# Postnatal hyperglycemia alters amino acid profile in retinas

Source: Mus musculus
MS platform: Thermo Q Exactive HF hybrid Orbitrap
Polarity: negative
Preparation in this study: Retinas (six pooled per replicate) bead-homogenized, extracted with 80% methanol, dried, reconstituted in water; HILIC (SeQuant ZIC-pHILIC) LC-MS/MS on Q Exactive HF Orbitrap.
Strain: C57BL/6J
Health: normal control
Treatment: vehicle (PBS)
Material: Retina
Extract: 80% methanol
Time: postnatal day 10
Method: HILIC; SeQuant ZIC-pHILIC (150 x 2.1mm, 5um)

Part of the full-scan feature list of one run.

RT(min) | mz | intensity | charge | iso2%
24.41 | 144.9424 | 4.3e4 | - | -
24.41 | 732.0924 | 3.1e4 | - | -
24.44 | 101.9796 | 4.6e4 | - | -
24.44 | 122.9413 | 4.4e4 | - | -
24.44 | 838.0564 | 3.9e4 | - | -
24.44 | 228.8678 | 3.8e4 | - | -
24.44 | 367.8943 | 3.7e4 | - | -
24.44 | 266.9287 | 3.0e4 | - | -
24.44 | 707.7699 | 1.7e4 | - | -
24.46 | 348.3870 | 5.5e4 | - | -
24.46 | 401.3691 | 4.7e4 | - | -
24.46 | 526.8412 | 2.8e4 | - | -
24.46 | 817.3993 | 1.7e4 | - | -
24.48 | 930.6910 | 8.0e4 | - | -
24.48 | 389.8768 | 7.7e4 | - | -
24.48 | 546.8505 | 2.4e4 | - | -
24.48 | 224.9151 | 2.4e4 | - | -
24.48 | 79.9975 | 2.0e4 | - | -
24.48 | 696.7704 | 2.0e4 | - | -
24.48 | 537.8322 | 1.9e4 | - | -
24.48 | 686.2766 | 1.8e4 | 2 | -
24.48 | 694.8057 | 1.8e4 | - | -
24.48 | 82.9735 | 1.8e4 | - | -
24.51 | 378.8856 | 1.5e5 | - | -
24.51 | 546.8247 | 1.1e5 | - | -
24.51 | 314.8995 | 7.4e4 | - | -
24.51 | 146.9785 | 6.3e4 | - | -
24.51 | 122.9420 | 5.4e4 | - | -
24.51 | 188.8914 | 5.2e4 | - | -
24.51 | 144.9430 | 4.8e4 | - | -
24.51 | 166.9166 | 4.6e4 | - | -
24.51 | 791.7389 | 4.6e4 | - | -
24.51 | 184.9215 | 3.3e4 | - | -
24.51 | 473.8588 | 3.2e4 | - | -
24.51 | 897.7035 | 3.2e4 | - | -
24.51 | 877.7084 | 3.2e4 | - | -
24.51 | 134.9844 | 2.7e4 | - | -
24.51 | 860.0466 | 2.4e4 | - | -
24.51 | 739.2591 | 2.2e4 | - | -
24.51 | 610.8238 | 1.8e4 | - | -
24.51 | 294.8123 | 1.7e4 | - | -
24.53 | 484.8501 | 1.6e5 | 1 | -
24.53 | 824.7262 | 1.4e5 | 1 | -
24.53 | 718.7613 | 1.3e5 | - | -
24.53 | 202.9516 | 1.1e5 | - | -
24.53 | 164.9632 | 1.1e5 | - | -
24.53 | 685.7747 | 7.4e4 | 1 | -
24.53 | 200.9563 | 5.2e4 | - | -
24.53 | 431.8675 | 5.0e4 | - | -
24.53 | 654.7878 | 3.8e4 | - | -
24.53 | 568.8324 | 3.4e4 | - | -
24.53 | 84.9895 | 3.0e4 | - | -
24.53 | 420.8767 | 2.9e4 | - | -
24.53 | 524.8685 | 2.9e4 | - | -
24.53 | 504.8594 | 2.1e4 | - | -
24.55 | 632.7927 | 5.8e4 | 1 | -
24.55 | 145.0061 | 4.8e4 | - | -
24.55 | 526.8282 | 4.8e4 | - | -
24.55 | 368.3832 | 3.8e4 | - | -
24.55 | 325.9033 | 3.4e4 | - | -
24.55 | 515.8500 | 3.0e4 | - | -
24.55 | 190.9539 | 2.0e4 | - | -
24.55 | 495.8412 | 2.0e4 | - | -
24.55 | 451.8770 | 2.0e4 | - | -
24.55 | 560.8162 | 1.8e4 | - | -
24.55 | 418.9039 | 1.7e4 | - | -
24.57 | 100.0004 | 1.3e5 | - | -
24.57 | 162.9967 | 1.1e5 | - | -
24.57 | 228.9941 | 5.5e4 | - | -
24.57 | 767.4136 | 3.0e4 | - | -
24.57 | 480.8527 | 2.0e4 | - | -
24.59 | 101.9877 | 1.5e5 | - | -
24.59 | 163.9623 | 1.1e5 | - | -
24.59 | 683.4397 | 5.0e4 | - | -
24.59 | 166.9177 | 4.8e4 | - | -
24.59 | 114.9351 | 4.8e4 | - | -
24.59 | 91.0051 | 2.4e4 | - | -
24.59 | 207.9524 | 2.2e4 | - | -
24.59 | 196.9347 | 2.1e4 | - | -
24.59 | 409.8857 | 1.8e4 | - | -
24.61 | 228.9569 | 1.5e5 | 1 | -
24.61 | 102.9886 | 1.3e5 | - | -
24.61 | 162.9953 | 6.6e4 | - | -
24.61 | 93.0177 | 5.7e4 | - | -
24.61 | 789.4053 | 5.5e4 | - | -
24.61 | 453.8496 | 4.6e4 | - | -
24.61 | 228.9917 | 3.3e4 | - | -
24.61 | 368.8836 | 2.8e4 | - | -
24.61 | 295.4047 | 2.6e4 | - | -
24.61 | 143.9902 | 2.6e4 | - | -
24.61 | 895.3694 | 2.4e4 | - | -
24.61 | 79.9977 | 2.3e4 | - | -
24.61 | 101.0230 | 2.3e4 | - | -
24.61 | 228.9955 | 2.3e4 | - | -
24.61 | 873.3777 | 2.1e4 | - | -
24.61 | 274.9254 | 1.8e4 | - | -
24.61 | 101.0397 | 1.7e4 | - | -
24.63 | 190.9425 | 7.0e4 | - | -
24.63 | 462.8682 | 6.0e4 | - | -
24.63 | 188.8926 | 3.4e4 | - | -
24.63 | 908.7047 | 3.4e4 | - | -
24.63 | 590.8147 | 2.9e4 | - | -
24.63 | 222.8583 | 2.5e4 | - | -
24.63 | 135.0300 | 2.0e4 | - | -
24.63 | 184.9227 | 2.0e4 | - | -
24.66 | 754.0830 | 3.9e4 | - | -
24.68 | 162.9975 | 4.6e4 | - | -
24.68 | 844.7210 | 2.7e4 | - | -
24.68 | 160.9637 | 1.9e4 | - | -
24.70 | 101.0021 | 6.7e4 | - | -
24.70 | 579.8233 | 1.7e4 | - | -
24.72 | 93.0177 | 5.9e4 | - | -
24.74 | 91.0388 | 2.8e4 | - | -
24.79 | 726.7478 | 2.0e4 | - | -
24.81 | 620.7834 | 3.1e4 | - | -
24.81 | 673.7661 | 2.5e4 | - | -
24.81 | 135.0300 | 1.9e4 | - | -
24.83 | 408.8545 | 1.0e5 | 1 | -
24.83 | 375.8687 | 7.8e4 | - | -
24.83 | 840.6996 | 2.5e4 | - | -
24.83 | 734.7358 | 2.1e4 | - | -
24.83 | 146.9647 | 1.8e4 | - | -
24.85 | 355.8723 | 1.1e5 | - | -
24.85 | 456.8342 | 4.0e4 | - | -
24.85 | 628.7704 | 3.4e4 | - | -
24.85 | 562.7989 | 2.3e4 | - | -
24.85 | 461.8367 | 1.7e4 | - | -
24.90 | 416.8416 | 1.5e5 | - | -
24.90 | 350.8697 | 1.0e5 | - | -
24.90 | 363.8595 | 4.6e4 | - | -
24.90 | 522.8061 | 3.7e4 | - | -
24.90 | 500.8243 | 3.2e4 | - | -
24.90 | 383.8560 | 2.8e4 | - | -
24.90 | 372.8777 | 2.6e4 | - | -
24.90 | 644.7448 | 2.4e4 | - | -
24.90 | 636.7577 | 1.8e4 | - | -
24.92 | 310.8771 | 1.3e5 | 1 | 8
24.92 | 288.8953 | 4.6e4 | - | -
24.92 | 424.8284 | 4.2e4 | 1 | -
24.92 | 371.8463 | 3.2e4 | - | -
24.92 | 538.7802 | 2.7e4 | - | -
24.92 | 266.9132 | 2.5e4 | - | -
24.92 | 472.8085 | 2.0e4 | - | -
24.95 | 178.9330 | 1.5e5 | - | -
24.95 | 432.8154 | 8.4e4 | - | -
24.95 | 516.7981 | 2.3e4 | - | -
24.95 | 554.7540 | 2.1e4 | - | -
24.95 | 440.8026 | 2.0e4 | - | -
24.95 | 410.8336 | 1.9e4 | - | -
24.97 | 326.8510 | 1.1e5 | - | -
24.97 | 366.8435 | 6.1e4 | - | -
24.97 | 156.9509 | 4.2e4 | - | -
24.97 | 532.7725 | 2.0e4 | - | -
24.99 | 260.8792 | 1.5e5 | - | -
24.99 | 200.9409 | 1.4e5 | - | -
24.99 | 448.7895 | 5.6e4 | - | -
24.99 | 304.8691 | 4.6e4 | - | -
24.99 | 382.8177 | 4.0e4 | - | -
24.99 | 140.9384 | 3.0e4 | - | -
24.99 | 388.8518 | 2.4e4 | - | -
24.99 | 262.8774 | 2.2e4 | - | -
24.99 | 94.9962 | 2.2e4 | - | -
24.99 | 94.9630 | 2.1e4 | - | -
24.99 | 488.8082 | 1.8e4 | - | -
24.99 | 426.8072 | 1.8e4 | - | -
24.99 | 548.7462 | 1.8e4 | - | -
25.02 | 342.8250 | 8.0e4 | - | -
25.02 | 464.7632 | 3.9e4 | - | -
25.02 | 404.8255 | 3.1e4 | - | -
25.04 | 93.0177 | 4.8e4 | - | -
25.04 | 244.9311 | 3.9e4 | - | -
25.04 | 398.7914 | 2.9e4 | - | -
25.07 | 480.7374 | 2.7e4 | - | -
25.07 | 94.9956 | 2.1e4 | - | -
25.07 | 442.7811 | 1.7e4 | - | -
25.14 | 221.8899 | 2.4e4 | - | -
25.21 | 106.0398 | 4.0e4 | - | -
25.25 | 116.9805 | 1.1e5 | - | -
25.28 | 116.9359 | 1.3e5 | - | -
25.28 | 160.9856 | 9.9e4 | - | -
25.28 | 282.8872 | 9.3e4 | - | -
25.28 | 172.9160 | 9.1e4 | - | -
25.28 | 198.9559 | 4.3e4 | - | -
25.28 | 96.0017 | 3.6e4 | - | -
25.28 | 95.9678 | 3.2e4 | - | -
25.28 | 144.9533 | 2.2e4 | - | -
25.31 | 222.8846 | 1.3e5 | - | -
25.31 | 160.9118 | 1.1e5 | - | -
25.31 | 139.9448 | 7.7e4 | - | -
25.31 | 278.8513 | 6.1e4 | - | -
25.31 | 322.8412 | 4.0e4 | - | -
25.31 | 161.9563 | 3.4e4 | - | -
25.31 | 117.0273 | 2.0e4 | - | -
25.31 | 505.7296 | 1.9e4 | - | -
25.31 | 116.8893 | 1.8e4 | - | -
25.31 | 146.0236 | 1.8e4 | - | -
25.33 | 74.9666 | 7.2e4 | - | -
25.33 | 140.0049 | 6.6e4 | - | -
25.33 | 236.9279 | 5.4e4 | - | -
25.33 | 382.8436 | 5.3e4 | - | -
25.33 | 261.9086 | 5.2e4 | - | -
25.33 | 117.9536 | 5.1e4 | - | -
25.33 | 236.7961 | 4.4e4 | - | -
25.33 | 92.0241 | 4.0e4 | - | -
25.33 | 198.8548 | 3.6e4 | - | -
25.33 | 458.7554 | 3.0e4 | - | -
25.33 | 302.8573 | 2.4e4 | - | -
25.33 | 196.9249 | 1.8e4 | - | -
25.35 | 242.8944 | 8.8e4 | - | -
25.35 | 420.7994 | 8.5e4 | 1 | 32
25.35 | 256.8693 | 5.3e4 | - | -
25.35 | 360.7972 | 4.1e4 | - | -
25.35 | 496.7114 | 3.6e4 | - | -
25.35 | 440.7691 | 2.8e4 | - | -
25.35 | 712.5984 | 2.7e4 | - | -
25.35 | 134.9689 | 2.6e4 | - | -
25.35 | 100.9634 | 2.6e4 | - | -
25.35 | 135.0300 | 2.4e4 | - | -
25.37 | 474.7293 | 1.3e5 | - | -
25.37 | 414.7654 | 4.3e4 | - | -
25.37 | 674.6425 | 4.2e4 | - | -
25.37 | 638.6847 | 3.9e4 | - | -
25.37 | 212.8791 | 3.4e4 | - | -
25.37 | 482.7997 | 1.8e4 | - | -
25.39 | 430.7392 | 1.4e5 | - | -
25.39 | 358.7990 | 1.3e5 | - | -
25.39 | 240.8567 | 1.2e5 | - | -
25.39 | 179.9285 | 9.7e4 | - | -
25.39 | 74.9666 | 9.1e4 | - | -
25.39 | 598.7306 | 8.4e4 | - | -
25.39 | 254.8624 | 5.6e4 | - | -
25.39 | 340.8132 | 5.5e4 | - | -
25.39 | 183.9644 | 4.9e4 | - | -
25.39 | 612.6419 | 3.7e4 | - | -
25.39 | 600.7286 | 3.5e4 | - | -
25.39 | 525.7064 | 3.0e4 | - | -
25.39 | 232.9045 | 2.8e4 | - | -
25.39 | 698.6874 | 2.7e4 | - | -
25.39 | 676.6405 | 2.7e4 | - | -
25.39 | 402.8136 | 2.4e4 | - | -
25.39 | 163.9497 | 2.4e4 | - | -
25.39 | 222.8582 | 2.4e4 | - | -
25.39 | 576.6839 | 2.1e4 | - | -
25.39 | 72.9571 | 2.1e4 | - | -
25.41 | 210.8810 | 1.3e5 | - | -
25.41 | 512.6852 | 1.0e5 | 1 | -
25.41 | 636.6865 | 7.9e4 | - | -
25.41 | 432.7373 | 7.4e4 | - | -
25.41 | 115.9744 | 6.3e4 | - | -
25.41 | 262.9091 | 3.2e4 | - | -
25.41 | 296.8234 | 3.0e4 | - | -
25.41 | 798.6431 | 2.2e4 | - | -
25.41 | 98.9474 | 2.1e4 | - | -
25.41 | 700.6855 | 1.9e4 | - | -
25.41 | 123.9794 | 1.8e4 | - | -
25.44 | 134.9148 | 3.2e4 | - | -
25.44 | 117.0273 | 2.3e4 | - | -
25.44 | 156.9185 | 2.0e4 | - | -
25.46 | 116.9811 | 1.6e5 | - | -
25.46 | 199.9077 | 1.4e5 | - | -
25.46 | 140.0038 | 7.6e4 | - | -
25.46 | 172.9249 | 7.5e4 | - | -
25.46 | 236.9254 | 6.1e4 | - | -
25.46 | 194.9070 | 5.8e4 | - | -
25.46 | 198.9542 | 5.0e4 | - | -
25.46 | 96.0012 | 4.0e4 | - | -
25.46 | 140.9714 | 3.2e4 | - | -
25.46 | 202.9006 | 3.1e4 | - | -
25.46 | 222.8588 | 2.6e4 | - | -
25.46 | 94.9960 | 2.0e4 | - | -
25.46 | 154.9488 | 1.9e4 | - | -
25.48 | 117.9616 | 1.5e5 | - | -
25.48 | 162.9524 | 1.5e5 | - | -
25.48 | 118.9625 | 1.2e5 | - | -
25.48 | 160.9855 | 1.1e5 | - | -
25.48 | 159.9642 | 6.0e4 | - | -
25.48 | 138.9904 | 4.6e4 | - | -
25.48 | 378.7690 | 2.9e4 | - | -
25.48 | 240.8626 | 2.3e4 | - | -
25.48 | 185.1536 | 2.2e4 | - | -
25.48 | 460.8180 | 2.1e4 | - | -
25.48 | 614.6398 | 2.1e4 | - | -
25.48 | 142.9758 | 2.0e4 | - | -
25.48 | 340.8298 | 1.9e4 | - | -
25.48 | 194.9358 | 1.8e4 | - | -
25.50 | 218.9132 | 6.4e4 | - | -
25.50 | 476.7272 | 5.8e4 | - | -
25.50 | 514.6831 | 5.1e4 | - | -
25.50 | 574.6858 | 4.2e4 | 1 | -
25.50 | 106.0398 | 4.1e4 | - | -
25.50 | 239.8621 | 3.8e4 | - | -
25.50 | 520.7558 | 3.3e4 | - | -
25.50 | 314.8507 | 2.3e4 | - | -
25.50 | 736.6430 | 2.0e4 | - | -
25.52 | 116.9806 | 1.3e5 | - | -
25.52 | 160.9112 | 1.1e5 | - | -
25.52 | 92.0242 | 3.8e4 | - | -
25.52 | 338.8207 | 3.0e4 | - | -
25.52 | 155.9176 | 2.6e4 | - | -
25.52 | 182.9093 | 1.9e4 | - | -
25.54 | 116.9359 | 1.4e5 | - | -
25.54 | 91.0387 | 2.9e4 | - | -
25.56 | 93.0177 | 5.6e4 | - | -
25.58 | 139.9449 | 5.6e4 | - | -
25.60 | 194.9484 | 2.7e4 | - | -
25.62 | 140.0047 | 5.8e4 | - | -
25.62 | 91.0363 | 2.5e4 | - | -
25.62 | 94.9960 | 2.2e4 | - | -
25.76 | 161.9435 | 1.9e4 | - | -
25.78 | 139.9444 | 2.1e4 | - | -
25.81 | 93.0177 | 5.2e4 | - | -
25.81 | 91.0051 | 2.5e4 | - | -
25.81 | 94.9625 | 2.4e4 | - | -
25.90 | 93.0177 | 5.5e4 | - | -
25.94 | 480.7374 | 2.7e4 | - | -
25.94 | 91.0054 | 2.0e4 | - | -
25.97 | 96.9762 | 6.0e4 | - | -
25.99 | 404.8254 | 2.8e4 | - | -
25.99 | 464.7633 | 2.4e4 | - | -
26.01 | 342.8250 | 6.3e4 | - | -
26.01 | 92.0242 | 3.5e4 | - | -
26.01 | 398.7915 | 2.3e4 | - | -
26.01 | 94.9629 | 2.3e4 | - | -
26.04 | 260.8793 | 1.1e5 | - | -
26.04 | 448.7896 | 2.4e4 | - | -
26.06 | 382.8177 | 3.2e4 | - | -
26.08 | 304.8692 | 3.5e4 | - | -
26.10 | 326.8511 | 6.8e4 | - | -
26.10 | 91.0388 | 2.6e4 | - | -
26.15 | 96.9762 | 7.1e4 | - | -
26.15 | 94.9963 | 2.4e4 | - | -
26.17 | 366.8436 | 3.4e4 | - | -
26.17 | 288.8953 | 2.3e4 | - | -
26.20 | 178.9330 | 6.4e4 | - | -
26.20 | 432.8155 | 2.7e4 | - | -
26.22 | 114.9351 | 3.8e4 | - | -
26.24 | 244.9053 | 1.3e5 | - | -
26.24 | 106.0398 | 9.2e4 | 1 | -
26.24 | 107.0351 | 1.9e4 | - | -
26.27 | 310.8773 | 7.1e4 | 1 | -
26.27 | 238.8882 | 3.2e4 | - | -
26.36 | 350.8698 | 4.2e4 | - | -
26.38 | 94.9959 | 2.2e4 | - | -
26.40 | 91.0362 | 1.9e4 | - | -
26.43 | 92.0242 | 3.5e4 | - | -
26.43 | 94.9624 | 2.1e4 | - | -
26.43 | 344.8529 | 2.0e4 | - | -
26.43 | 91.0049 | 1.9e4 | - | -
26.45 | 93.0177 | 5.5e4 | - | -
26.47 | 416.8416 | 3.1e4 | - | -
26.50 | 91.0054 | 1.9e4 | - | -
26.59 | 96.9762 | 7.3e4 | - | -
26.72 | 93.0177 | 5.1e4 | - | -
26.72 | 154.9462 | 3.3e4 | - | -
26.72 | 94.9624 | 2.3e4 | - | -
26.72 | 91.0049 | 2.0e4 | - | -
26.79 | 94.9966 | 1.8e4 | - | -
26.82 | 91.0055 | 1.8e4 | - | -
26.86 | 93.0177 | 5.9e4 | - | -
26.91 | 91.0388 | 2.8e4 | - | -
27.00 | 91.0055 | 1.8e4 | - | -
27.03 | 94.9964 | 2.0e4 | - | -
27.12 | 93.0177 | 5.4e4 | - | -
27.21 | 154.9462 | 3.5e4 | - | -
27.28 | 96.9589 | 1.4e5 | - | -
27.28 | 94.9960 | 2.3e4 | - | -
27.30 | 96.9762 | 7.4e4 | - | -
27.30 | 91.0365 | 2.0e4 | - | -
27.35 | 80.9640 | 4.9e4 | - | -
27.35 | 91.0388 | 2.5e4 | - | -
27.37 | 93.0177 | 5.0e4 | - | -
27.42 | 91.0388 | 2.8e4 | - | -
27.46 | 94.9630 | 2.1e4 | - | -
27.46 | 94.9964 | 2.1e4 | - | -
27.49 | 91.0054 | 1.9e4 | - | -
27.53 | 96.9589 | 1.4e5 | - | -
27.53 | 94.9959 | 2.2e4 | - | -
27.58 | 93.0177 | 5.4e4 | - | -
27.65 | 94.9625 | 2.2e4 | - | -
27.65 | 91.0050 | 2.1e4 | - | -
27.69 | 194.9514 | 2.9e4 | - | -
27.72 | 94.9964 | 2.2e4 | - | -
27.76 | 91.0366 | 2.0e4 | - | -
27.78 | 93.0177 | 5.5e4 | - | -
27.99 | 91.0388 | 2.7e4 | - | -
28.01 | 94.9631 | 2.4e4 | - | -
28.04 | 94.9959 | 2.4e4 | - | -
28.17 | 93.0177 | 5.2e4 | - | -
28.25 | 96.9762 | 7.1e4 | - | -
28.31 | 93.0177 | 5.1e4 | - | -
28.41 | 96.9589 | 1.4e5 | - | -
28.41 | 91.0388 | 2.6e4 | - | -
28.45 | 91.0363 | 2.1e4 | - | -
28.50 | 92.0242 | 4.0e4 | - | -
28.68 | 91.0388 | 2.7e4 | - | -
28.73 | 154.9463 | 3.5e4 | - | -
28.84 | 106.0398 | 8.8e4 | - | -
28.84 | 93.0177 | 5.1e4 | - | -
28.84 | 94.9625 | 2.4e4 | - | -
28.84 | 91.0050 | 2.2e4 | - | -
